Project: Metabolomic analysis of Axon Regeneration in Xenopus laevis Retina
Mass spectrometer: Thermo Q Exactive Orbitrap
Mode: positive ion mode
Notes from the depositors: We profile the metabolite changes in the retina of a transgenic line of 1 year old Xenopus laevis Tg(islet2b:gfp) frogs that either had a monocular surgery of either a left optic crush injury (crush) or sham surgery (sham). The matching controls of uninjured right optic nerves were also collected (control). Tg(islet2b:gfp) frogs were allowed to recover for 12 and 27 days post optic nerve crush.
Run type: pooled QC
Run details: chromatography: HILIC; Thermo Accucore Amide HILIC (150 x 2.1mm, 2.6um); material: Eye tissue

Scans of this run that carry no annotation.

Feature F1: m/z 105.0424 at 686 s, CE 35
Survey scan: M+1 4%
- above 15% of base peak: 50.981	62.040	70.040	81.015	93.933

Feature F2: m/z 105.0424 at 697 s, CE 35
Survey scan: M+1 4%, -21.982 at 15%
- above 15% of base peak: 62.024	62.031	62.940

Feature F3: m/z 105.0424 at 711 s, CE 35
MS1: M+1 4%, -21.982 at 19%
- above 15% of base peak: 50.764	51.204	51.413	52.469	58.317	58.474	64.016	64.323	74.646	76.240	78.396	87.712	87.715	88.055	90.582	93.854	102.425

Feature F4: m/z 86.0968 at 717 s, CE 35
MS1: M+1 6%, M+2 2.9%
- above 15% of base peak: 71.073	86.097
- below 15%: 56.948	62.048	62.071

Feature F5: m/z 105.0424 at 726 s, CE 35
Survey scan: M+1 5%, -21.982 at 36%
- above 15% of base peak: 55.008	60.081	61.085	64.016	70.959	80.872	99.007

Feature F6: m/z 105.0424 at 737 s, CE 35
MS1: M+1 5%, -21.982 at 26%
- above 15% of base peak: 50.835	53.318	54.883	55.044	62.337	65.498	70.462	70.554	70.570	77.844	79.061	87.710	87.712

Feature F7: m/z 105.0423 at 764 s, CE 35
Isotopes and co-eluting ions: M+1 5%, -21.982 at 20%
- above 15% of base peak: 62.909	68.922	73.929	77.873	81.050

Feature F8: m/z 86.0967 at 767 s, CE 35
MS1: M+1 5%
- above 15% of base peak: 71.073	86.097
- below 15%: 56.050	66.019

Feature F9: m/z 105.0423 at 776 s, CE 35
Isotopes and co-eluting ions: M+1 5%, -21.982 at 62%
- above 15% of base peak: 60.081	61.085	62.061	67.032

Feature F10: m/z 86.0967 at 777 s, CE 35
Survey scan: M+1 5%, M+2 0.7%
- above 15% of base peak: 71.073	86.097
- below 15%: 56.050

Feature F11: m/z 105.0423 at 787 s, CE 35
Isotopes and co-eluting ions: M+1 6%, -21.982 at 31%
- above 15% of base peak: 53.546	56.561	62.020	65.661	67.236	80.811	87.707	93.963

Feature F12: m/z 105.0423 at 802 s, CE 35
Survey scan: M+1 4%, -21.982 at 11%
- above 15% of base peak: 54.661	65.200	68.757	69.854	70.540	70.642	82.906	87.707	87.710	88.565	94.008

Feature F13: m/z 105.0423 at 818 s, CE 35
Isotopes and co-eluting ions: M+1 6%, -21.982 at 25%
- above 15% of base peak: 53.177	54.541	63.713	78.685	87.709	91.863	93.802	102.183

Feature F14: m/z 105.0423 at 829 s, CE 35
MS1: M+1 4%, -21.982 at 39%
- above 15% of base peak: 55.059	62.059	91.862	93.964	94.071

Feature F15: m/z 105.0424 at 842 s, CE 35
- above 15% of base peak: 52.060	54.937	58.987	61.925	80.067	99.901	99.905	102.083

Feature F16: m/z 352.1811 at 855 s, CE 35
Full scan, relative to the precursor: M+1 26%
- above 15% of base peak: 51.939	57.975	62.023	62.975	65.011	67.924	74.097	91.864	99.126	120.159	279.092	324.147

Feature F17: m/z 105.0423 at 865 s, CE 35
- above 15% of base peak: 60.081	61.078	61.085
- below 15%: 54.972	64.016	66.005	70.002	75.029

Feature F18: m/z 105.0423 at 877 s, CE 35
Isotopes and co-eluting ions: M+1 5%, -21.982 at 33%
- above 15% of base peak: 60.081	61.085	64.016
- below 15%: 54.957	54.969	55.064	56.931	58.066	62.054	74.043	81.029	81.049	82.056	94.033

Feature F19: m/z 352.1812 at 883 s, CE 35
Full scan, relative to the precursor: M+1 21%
- above 15% of base peak: 74.097	279.092
- below 15%: 219.056

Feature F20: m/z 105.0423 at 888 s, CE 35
- above 15% of base peak: 52.139	55.051	69.826	74.796	79.697	80.121	85.289	87.708	87.711	91.863

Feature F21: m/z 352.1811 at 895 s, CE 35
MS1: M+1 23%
- above 15% of base peak: 74.097	279.092
- below 15%: 52.952	61.949	65.972	85.064	174.162	218.269	219.056	219.173	248.182	255.187	264.943

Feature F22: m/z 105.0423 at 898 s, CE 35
- above 15% of base peak: 54.270	68.241	87.200	87.705	92.438	95.595
